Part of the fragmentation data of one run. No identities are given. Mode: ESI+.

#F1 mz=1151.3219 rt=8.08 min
abundant, >30%: 1146.3243,1151.3163 | less abundant, 10-30%: 848.6495,371.0996,355.0686,1111.2860,429.0859 | low abundance, <10%: 445.1185,810.6485,299.0616

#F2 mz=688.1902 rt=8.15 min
abundant, >30%: 684.2003,643.5249 | less abundant, 10-30%: 429.0877,359.0284,688.1990,355.0706 | low abundance, <10%: 239.0933,666.6035,679.5895,299.0613

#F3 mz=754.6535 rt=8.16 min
abundant, >30%: 684.2036,643.5260 | less abundant, 10-30%: 688.1984,429.0888,359.0284 | low abundance, <10%: 369.3494,688.5641,355.0683,666.6056,696.5900

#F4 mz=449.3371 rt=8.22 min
abundant, >30%: 59.0616,149.0214,436.3376 | less abundant, 10-30%: 391.2811,449.3343,167.0320 | low abundance, <10%: 279.1567,209.0800,191.0671

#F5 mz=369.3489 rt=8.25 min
abundant, >30%: 135.1163,147.1211,123.1212,133.0938,121.1001 | less abundant, 10-30%: 119.0879

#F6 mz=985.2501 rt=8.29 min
abundant, >30%: 982.2557,985.2531 | less abundant, 10-30%: 371.1013,355.0695,445.1189,839.6369,839.6862 | low abundance, <10%: 429.0893,299.0609,373.0960

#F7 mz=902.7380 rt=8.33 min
abundant, >30%: 876.6839,898.6650 | less abundant, 10-30%: 839.5895 | low abundance, <10%: 867.7059,184.0726,715.6001,849.6954

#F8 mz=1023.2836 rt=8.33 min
abundant, >30%: 902.7101,876.6788,898.6614 | less abundant, 10-30%: 1023.2856,867.7004 | low abundance, <10%: 839.5861,184.0730,902.6076,573.4874,611.4635

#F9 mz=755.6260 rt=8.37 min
abundant, >30%: 701.5475,755.6260,550.6252,369.3506,696.5939 | less abundant, 10-30%: 59.0624,475.4124 | low abundance, <10%: 333.2054,548.5047,581.5428

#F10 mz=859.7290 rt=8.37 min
abundant, >30%: 755.6249,701.5469,801.6818,550.6275,369.3511 | less abundant, 10-30%: 859.7204,696.5916,184.0726 | low abundance, <10%: 548.5026,475.4153

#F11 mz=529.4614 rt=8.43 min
abundant, >30%: 449.3256,165.0530,259.1689 | less abundant, 10-30%: 147.0423,221.1158,262.2149 | low abundance, <10%: 59.0629

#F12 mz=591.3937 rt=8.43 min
abundant, >30%: 529.4610,591.4014,165.0562,449.3398 | less abundant, 10-30%: 147.0448,259.1711,221.1167,535.4634,449.3129,449.3951

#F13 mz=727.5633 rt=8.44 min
abundant, >30%: 579.5309,727.5591 | less abundant, 10-30%: 616.5972,313.2724,341.3034,614.5677,591.3920,262.2520,634.6055 | low abundance, <10%: 529.4582

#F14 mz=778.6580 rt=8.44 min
abundant, >30%: 727.5579,579.5317,727.6350,737.6123,616.5971 | less abundant, 10-30%: 341.3027,591.3953,614.5702,313.2743,369.3483

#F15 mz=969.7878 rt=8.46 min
abundant, >30%: 827.6919 | less abundant, 10-30%: 969.7787,786.5961,184.0723

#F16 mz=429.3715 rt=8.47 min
abundant, >30%: 149.0228,413.2650 | less abundant, 10-30%: 391.2840,167.0333,429.3715,279.1576,191.0699,209.0797 | low abundance, <10%: 301.1421,165.0905

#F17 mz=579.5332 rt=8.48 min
abundant, >30%: 149.0226,413.2654,391.2806,429.3788,579.5302,279.1603,167.0326 | less abundant, 10-30%: 165.0928,191.0724,301.1452

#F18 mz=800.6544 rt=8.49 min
abundant, >30%: 630.6162,782.5657,800.6517,264.2677,184.0726 | less abundant, 10-30%: 648.6269,604.5999,612.6044 | low abundance, <10%: 782.6962,282.2774

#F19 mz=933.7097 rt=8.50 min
abundant, >30%: 852.6779,823.6610,841.7059 | less abundant, 10-30%: 933.7120,184.0719,800.6542 | low abundance, <10%: 782.5677,764.5854,630.6144,640.5974

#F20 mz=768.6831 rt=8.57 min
abundant, >30%: 758.2173,763.6058,768.6766,758.5657 | less abundant, 10-30%: 703.5599,88.1125,184.0728,299.0597,503.1028 | low abundance, <10%: 359.0249

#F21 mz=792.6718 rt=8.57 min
abundant, >30%: 758.2164,768.6771,763.6073,758.5637 | less abundant, 10-30%: 792.6623,703.5598,184.0723,493.3844 | low abundance, <10%: 503.1047,768.5831

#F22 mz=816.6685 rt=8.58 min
abundant, >30%: 184.0730 | less abundant, 10-30%: 185.0756 | low abundance, <10%: 814.0845,798.6879

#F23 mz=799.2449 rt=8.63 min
abundant, >30%: 799.2463,184.0728 | low abundance, <10%: 59.0628,391.2836,392.2867,782.5629,760.5817,781.6575,149.0224,119.0273

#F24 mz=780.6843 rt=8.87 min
abundant, >30%: 369.3512 | less abundant, 10-30%: 780.6835,696.5901,293.2111 | low abundance, <10%: 679.5667,311.2213,102.1279

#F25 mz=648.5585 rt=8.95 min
abundant, >30%: 632.6307,638.6437 | less abundant, 10-30%: 264.2678,620.6313,648.5595 | low abundance, <10%: 614.6234,529.4604,282.2783,284.2942,602.6249

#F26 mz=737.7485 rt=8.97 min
abundant, >30%: 672.6243,737.7468 | less abundant, 10-30%: 88.1127,632.6317 | low abundance, <10%: 59.0622,682.5956,650.6422,409.3297,264.2668

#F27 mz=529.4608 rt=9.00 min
abundant, >30%: 149.0228,391.2826,478.3913,529.4559 | less abundant, 10-30%: 209.0782,167.0325,279.1562,363.1696,492.4155 | low abundance, <10%: 492.3982

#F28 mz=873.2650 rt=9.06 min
abundant, >30%: 827.7092,873.2631,862.7419 | less abundant, 10-30%: 549.4855,786.5977,571.4684,599.4988 | low abundance, <10%: 59.0622,545.4540,809.6951

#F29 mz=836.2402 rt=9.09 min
abundant, >30%: 786.5997 | less abundant, 10-30%: 836.2372,184.0730,646.6477 | low abundance, <10%: 652.6603,745.6191,634.6522,732.6237

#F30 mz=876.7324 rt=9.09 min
abundant, >30%: 867.7018,786.5969,836.2340 | less abundant, 10-30%: 836.6364,184.0725 | low abundance, <10%: 646.6497,841.7155,745.6087,652.6538

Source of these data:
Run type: pooled QC
Study: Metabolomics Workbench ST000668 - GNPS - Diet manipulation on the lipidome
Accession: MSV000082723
